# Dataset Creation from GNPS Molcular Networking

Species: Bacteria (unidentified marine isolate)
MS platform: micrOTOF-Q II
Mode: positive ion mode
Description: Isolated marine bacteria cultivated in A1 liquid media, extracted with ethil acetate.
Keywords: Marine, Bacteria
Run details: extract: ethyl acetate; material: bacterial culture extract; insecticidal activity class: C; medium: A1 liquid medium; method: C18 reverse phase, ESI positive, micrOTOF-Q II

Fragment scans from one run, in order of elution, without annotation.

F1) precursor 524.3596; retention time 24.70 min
91.0449[4], 95.0758[5], 96.0827[3], 105.0680[4], 107.0834[4], 109.0972[10], 119.0841[3], 121.0945[3], 133.0913[3], 267.2349[7], 268.2294[47], 269.2289[8], 270.0638[3], 291.2290[6], 296.2514[3], 309.1967[3], 327.1805[3], 328.2781[2], 335.2679[3], 345.1924[4], 387.2687[3], 419.3182[2], 461.2581[3], 473.3658[6], 504.4406[10], 506.4339[3], 521.4082[9], 522.4468[100]

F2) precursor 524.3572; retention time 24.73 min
95.0828[14], 105.0700[6], 107.0857[14], 109.0939[22], 116.0448[5], 119.0863[5], 121.0667[5], 251.1918[5], 256.2176[7], 268.2258[100], 269.2278[15], 278.1942[6], 281.1682[6], 291.2372[13], 309.1742[6], 317.2562[5], 328.2782[10], 335.2621[8], 359.2013[5], 367.2596[5], 456.3548[7], 469.3251[5], 473.3540[8], 503.2799[5], 504.4555[12], 505.4705[6], 521.4013[30], 522.4407[98]

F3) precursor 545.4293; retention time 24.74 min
95.0829[3], 105.0635[2], 109.0999[2], 274.2231[1], 278.2024[4], 279.2016[1], 280.2256[2], 287.2091[1], 290.2083[3], 291.2205[2], 292.0491[1], 307.2150[2], 309.1884[2], 322.1259[2], 345.1978[2], 350.2719[2], 371.1609[1], 409.2809[1], 410.2074[1], 475.3622[1], 485.3605[2], 489.3074[1], 493.3914[2], 512.3467[1], 525.3168[1], 542.3987[2], 543.2948[3], 545.4244[100]

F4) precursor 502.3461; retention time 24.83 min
80.0482[23], 87.0391[18], 89.0562[33], 91.0515[53], 103.0654[20], 113.0601[20], 117.0857[17], 118.0803[17], 121.0704[36], 133.0835[34], 273.2340[17], 280.1567[17], 281.2896[17], 291.2338[100], 292.2357[34], 305.2128[19], 323.2097[18], 327.2885[19], 335.2601[49], 350.2697[43], 351.2476[21], 366.2495[23], 371.2228[19], 389.2117[24], 451.2878[18], 459.2798[20], 482.4076[17], 500.3433[31]

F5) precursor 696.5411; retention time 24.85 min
275.1852[4], 295.2466[5], 299.2509[29], 300.2552[7], 319.2411[7], 328.2782[4], 347.2166[6], 350.2645[27], 355.2593[100], 356.2640[21], 357.2668[4], 366.2445[4], 367.2347[7], 368.2329[4], 371.1610[6], 373.2713[30], 374.2833[4], 391.2750[4], 413.2630[4], 523.4496[4], 625.4777[19], 626.4918[9], 643.4816[16], 644.4919[8], 645.4771[8], 659.4591[5], 661.4922[21], 662.5150[8]

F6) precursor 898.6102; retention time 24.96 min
129.0688[42], 131.0715[56], 294.2429[45], 297.1332[48], 299.2556[43], 340.1680[36], 350.2690[100], 355.0158[57], 368.2528[39], 369.2564[43], 393.1776[51], 465.2133[46], 474.3771[36], 489.3495[52], 493.3861[48], 495.3996[45], 537.0834[38], 537.6218[37], 551.3762[61], 584.1462[40], 627.8438[37], 629.4226[52], 642.4249[45], 678.3544[36], 702.1256[49], 723.5820[46], 762.4881[35], 848.6802[46]

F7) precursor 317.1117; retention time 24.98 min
99.0710[52], 107.9612[100], 134.1278[95], 141.0412[77], 259.9538[52], 283.9846[68], 293.3458[43], 298.8438[20], 299.9394[17], 300.1283[27], 301.0366[12], 302.1144[20], 305.1245[45], 308.8881[75], 309.2806[45], 315.1786[90]

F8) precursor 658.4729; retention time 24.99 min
111.0760[4], 127.1141[3], 133.0773[4], 283.2135[4], 292.2155[4], 301.1331[5], 315.2845[3], 328.3122[4], 350.2709[4], 353.1532[4], 359.2804[9], 360.2850[3], 374.1720[3], 381.2444[5], 382.2345[14], 383.2055[100], 384.2035[7], 431.1607[3], 449.1005[4], 520.3922[3], 522.3800[3], 530.8149[3], 591.4265[3], 607.2890[4], 641.4437[24], 642.4532[13], 656.4078[6], 658.4761[46]

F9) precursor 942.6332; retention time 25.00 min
57.0200[38], 87.0365[64], 147.0768[40], 274.8646[48], 306.2018[37], 365.2220[47], 372.2251[41], 408.3078[44], 421.2367[38], 429.3067[42], 436.3559[41], 474.1521[41], 478.2021[38], 521.4014[37], 531.3687[64], 535.1693[38], 554.0756[43], 556.0646[38], 556.4058[44], 581.9885[44], 588.8875[48], 618.0898[38], 618.3429[100], 626.3755[49], 671.4518[38], 719.2570[41], 734.2122[41], 927.5972[49]

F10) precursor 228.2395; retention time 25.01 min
88.0683[8], 91.0522[8], 95.0798[23], 96.0873[3], 97.0983[8], 100.0697[13], 102.0883[100], 103.0905[10], 106.0006[2], 106.0730[5], 107.0873[6], 109.0998[14], 111.0944[3], 114.0855[10], 115.1083[2], 116.1033[11], 117.1100[2], 121.1044[3], 125.0937[4], 130.1239[3], 131.1307[4], 135.1215[2], 139.1136[3], 144.1496[2], 149.1312[3], 158.1510[3], 167.1620[3]

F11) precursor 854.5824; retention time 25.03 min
93.0621[16], 212.8778[22], 267.9274[16], 270.0284[16], 299.1903[16], 301.1345[17], 308.0593[21], 316.1793[16], 317.1531[15], 336.2333[16], 350.2524[54], 351.1438[20], 351.2727[16], 377.9703[17], 398.2508[27], 410.4225[16], 418.3208[17], 458.1039[16], 515.8525[21], 531.3761[25], 578.3352[16], 631.2253[22], 641.2955[16], 771.4954[21], 798.2235[19], 838.5555[100], 840.5242[22], 854.5926[74]

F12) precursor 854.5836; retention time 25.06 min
91.0490[13], 133.0848[8], 149.0918[9], 162.0046[9], 283.2717[9], 291.2265[20], 292.2298[20], 310.1827[8], 391.1403[12], 415.2583[9], 422.8021[8], 426.3219[8], 462.2128[8], 471.3294[8], 485.2999[12], 500.8397[8], 509.2578[10], 586.3578[9], 599.2214[13], 657.0347[8], 682.8924[9], 712.3987[8], 720.1742[8], 739.3834[9], 757.5606[11], 838.5610[55], 839.5455[21], 854.5750[100]

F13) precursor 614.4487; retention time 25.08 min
267.0084[12], 271.2284[10], 281.0540[16], 285.0132[13], 286.0039[14], 287.0053[12], 299.0616[14], 301.0550[19], 301.1353[11], 355.0723[64], 356.0724[39], 357.0656[100], 358.0707[30], 359.0631[19], 359.2658[10], 385.9467[8], 403.3068[8], 404.9724[9], 417.0368[20], 420.9973[20], 491.0559[17], 541.4107[14], 558.4277[34], 559.4194[17], 597.4144[34], 611.4255[10], 612.1774[29], 614.4460[59]

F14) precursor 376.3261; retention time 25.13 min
91.0476[1], 96.0962[1], 105.0718[3], 107.0784[1], 108.0790[1], 109.0887[1], 120.0407[1], 120.0837[1], 134.0770[1], 135.0944[7], 136.1027[1], 137.1073[1], 144.0950[1], 154.0624[1], 186.0833[1], 261.2358[1], 282.2601[1], 289.2529[1], 316.2631[1], 317.2557[2], 318.2439[1], 331.3159[5], 332.3166[2], 357.2835[2], 359.3021[11], 360.3079[2], 374.3083[1], 376.3303[100]

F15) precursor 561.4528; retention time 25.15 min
97.0603[1], 105.0656[2], 109.0599[1], 278.2395[1], 280.2150[3], 291.2188[1], 292.2175[1], 293.1855[1], 294.2282[3], 301.1363[2], 315.1773[1], 323.2231[1], 324.1331[1], 335.2328[1], 336.2368[1], 350.2655[2], 351.2599[1], 363.2121[1], 390.0567[1], 394.1736[1], 423.3167[1], 437.1951[1], 525.3463[1], 528.3623[1], 529.3661[1], 544.6098[1], 559.4030[3], 561.4501[100]

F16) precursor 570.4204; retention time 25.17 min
109.0985[29], 267.2149[27], 268.2455[72], 269.2269[24], 270.0293[30], 272.2563[31], 279.1674[44], 280.2039[30], 284.2554[31], 286.2345[40], 292.2148[58], 293.2273[38], 294.2453[74], 301.1387[80], 323.2141[26], 343.1455[30], 351.2638[48], 371.2194[32], 519.4269[35], 532.3702[35], 536.4565[84], 537.4734[54], 552.4847[24], 553.3952[100], 554.3942[47], 554.5095[23], 567.4123[91], 568.4122[89]

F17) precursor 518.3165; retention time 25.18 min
95.0854[3], 134.0488[3], 256.2234[3], 264.1874[2], 270.0810[4], 288.0937[4], 301.1284[3], 330.1325[2], 350.2496[3], 432.2529[2], 450.2506[100], 451.2544[25], 452.2483[8], 453.2405[3], 462.2561[5], 463.2550[2], 515.3976[3], 516.3577[4]

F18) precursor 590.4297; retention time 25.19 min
109.0996[8], 119.0878[6], 133.0862[6], 135.1262[5], 264.1848[6], 273.2219[5], 284.9980[5], 291.2328[13], 293.2111[7], 309.1797[8], 335.2580[11], 350.2608[10], 362.2571[9], 390.2645[7], 423.4206[5], 447.2539[21], 448.2772[6], 453.3438[7], 522.3755[5], 529.3580[11], 536.3803[7], 539.3981[12], 573.3974[74], 574.4039[25], 574.5423[6], 575.4080[9], 588.4197[10], 590.4307[100]

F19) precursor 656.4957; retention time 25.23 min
273.2035[12], 275.0735[7], 278.1944[7], 296.1935[11], 315.0876[7], 328.2828[96], 329.2849[14], 349.2601[9], 350.2488[12], 359.2320[9], 367.2852[6], 379.2422[8], 398.2631[22], 519.3991[9], 520.3956[10], 521.3879[11], 539.4097[7], 542.2349[9], 571.4426[7], 582.5200[7], 603.4738[7], 618.4417[13], 636.4600[8], 639.4543[15], 640.4564[16], 653.4729[9], 654.4058[13], 656.4868[100]

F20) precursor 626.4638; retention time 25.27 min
107.0833[4], 119.0850[2], 125.0930[3], 133.0978[2], 333.2411[3], 350.2668[5], 473.3252[3], 519.3822[2], 537.3863[10], 538.3978[5], 555.4033[26], 556.4069[10], 557.3989[3], 573.4119[100], 574.4147[39], 575.4205[8], 589.4000[3], 590.4063[2], 591.4203[19], 592.4308[5], 609.4316[3], 626.4589[22]

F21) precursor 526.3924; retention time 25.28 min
95.0835[49], 105.0819[13], 119.0868[15], 133.0905[28], 147.1157[23], 268.2251[100], 269.2316[64], 271.2327[16], 278.2206[16], 287.2273[18], 294.2342[16], 299.1463[14], 301.1483[14], 333.2260[16], 336.2752[24], 355.2626[77], 356.2598[21], 369.2895[15], 372.2474[25], 420.3344[15], 453.3284[51], 473.3885[16], 489.3286[18], 492.4354[19], 496.2427[14], 509.3546[53], 523.4020[20], 524.3578[46]

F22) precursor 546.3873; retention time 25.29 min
91.0507[5], 95.0861[6], 105.0690[6], 107.0879[9], 130.0451[5], 133.0897[5], 158.1086[5], 272.1476[5], 278.2020[38], 291.2255[19], 292.2294[8], 318.2348[6], 322.2326[5], 327.2121[8], 335.2490[6], 336.2369[5], 345.2533[6], 350.2591[10], 359.2229[5], 362.2448[8], 403.2354[62], 404.2340[15], 480.4014[5], 529.3730[100], 530.3766[33], 531.3725[6], 542.9094[6], 544.3842[13]

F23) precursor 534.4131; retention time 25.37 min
111.1066[1], 265.2003[1], 268.2194[1], 278.1247[1], 280.1599[1], 287.1276[1], 292.2214[1], 295.1887[2], 299.2567[1], 307.2421[1], 308.2578[2], 317.1979[1], 333.0403[1], 340.6999[1], 349.2228[2], 353.2768[1], 354.1951[1], 379.1527[1], 396.2851[1], 397.2533[1], 398.2643[3], 399.2705[1], 401.1504[1], 420.9316[1], 497.3463[1], 531.3336[1], 532.3901[11], 534.4109[100]

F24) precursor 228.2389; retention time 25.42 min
88.0714[7], 95.0825[12], 97.0991[3], 100.0728[9], 102.0893[100], 103.0891[6], 107.0856[4], 109.1031[5], 111.1072[3], 114.0877[3], 116.1059[28], 130.1181[8], 144.1362[3]

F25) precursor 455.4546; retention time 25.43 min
88.0687[18], 93.0655[4], 95.0948[3], 96.0652[3], 97.0655[5], 102.0888[100], 107.0820[5], 107.9601[4], 109.1066[9], 110.0904[5], 114.0887[5], 116.1062[20], 119.0763[3], 121.0992[6], 130.1207[5], 131.1312[4], 223.1651[4], 228.2329[42], 229.2343[6], 269.2455[8], 270.2561[6], 291.2213[5], 299.0845[3], 315.1865[10], 321.2491[7], 395.2962[3], 413.2566[7], 441.3192[5]

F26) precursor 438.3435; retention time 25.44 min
100.0751[10], 102.0905[8], 103.0566[11], 105.0769[9], 119.0408[10], 165.9102[8], 186.1595[11], 227.2051[17], 262.1513[11], 269.2261[8], 271.2144[10], 284.1438[9], 291.1653[9], 292.2113[12], 295.2184[9], 303.1898[15], 315.1725[9], 323.2383[9], 324.0897[9], 349.2643[9], 367.9178[16], 381.0827[9], 403.2904[10], 404.0807[9], 419.2968[10], 421.3152[9], 422.3037[8], 436.3373[100]

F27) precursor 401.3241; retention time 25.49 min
91.0557[4], 93.0652[3], 95.0772[6], 105.0725[3], 109.0916[3], 113.0930[4], 212.1380[4], 271.1722[3], 277.2209[24], 278.2105[9], 280.2273[3], 284.1109[8], 287.1107[3], 288.1505[3], 293.2025[4], 295.2272[32], 314.2019[3], 342.1887[4], 345.2736[4], 347.2358[4], 347.3343[3], 352.1980[3], 365.3058[22], 366.3058[4], 372.0705[3], 375.0250[3], 384.2817[5], 399.2704[100]

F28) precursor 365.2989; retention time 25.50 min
94.0570[60], 110.0552[66], 116.0523[47], 118.8897[50], 131.0828[56], 252.0359[56], 259.2086[54], 265.0663[22], 275.1898[24], 275.8026[10], 278.2256[81], 280.2361[51], 281.2229[16], 290.0900[15], 294.0988[50], 295.2376[65], 321.1895[46], 333.1710[56], 346.2816[27], 348.2227[100], 349.2482[45], 352.2156[32], 363.2538[89]

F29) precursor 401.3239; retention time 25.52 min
93.0645[7], 105.0362[7], 109.0915[7], 111.1137[8], 113.0976[6], 125.0868[10], 131.0765[7], 174.8316[7], 265.0641[6], 265.2139[8], 272.2252[6], 277.2153[70], 278.2159[31], 285.2572[6], 291.2234[6], 293.0823[6], 295.2272[100], 296.2263[10], 311.2802[7], 347.2943[7], 357.2487[7], 365.2984[29], 366.2985[11], 367.3062[6], 373.1505[7], 381.2445[7], 386.1685[6], 399.2664[53]

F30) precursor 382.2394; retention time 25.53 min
95.0905[1], 98.9976[1], 99.9987[2], 101.0165[1], 105.0241[1], 109.0973[2], 113.0908[1], 114.0139[1], 126.0340[19], 127.0388[1], 144.0495[2], 252.2135[1], 263.0828[1], 276.2148[1], 277.2099[3], 287.2605[2], 295.2235[5], 296.2437[1], 314.0309[1], 319.3028[1], 337.0337[1], 349.2787[1], 363.3021[3], 364.3062[1], 366.3314[1], 379.2567[1], 380.2824[4], 382.2395[100]
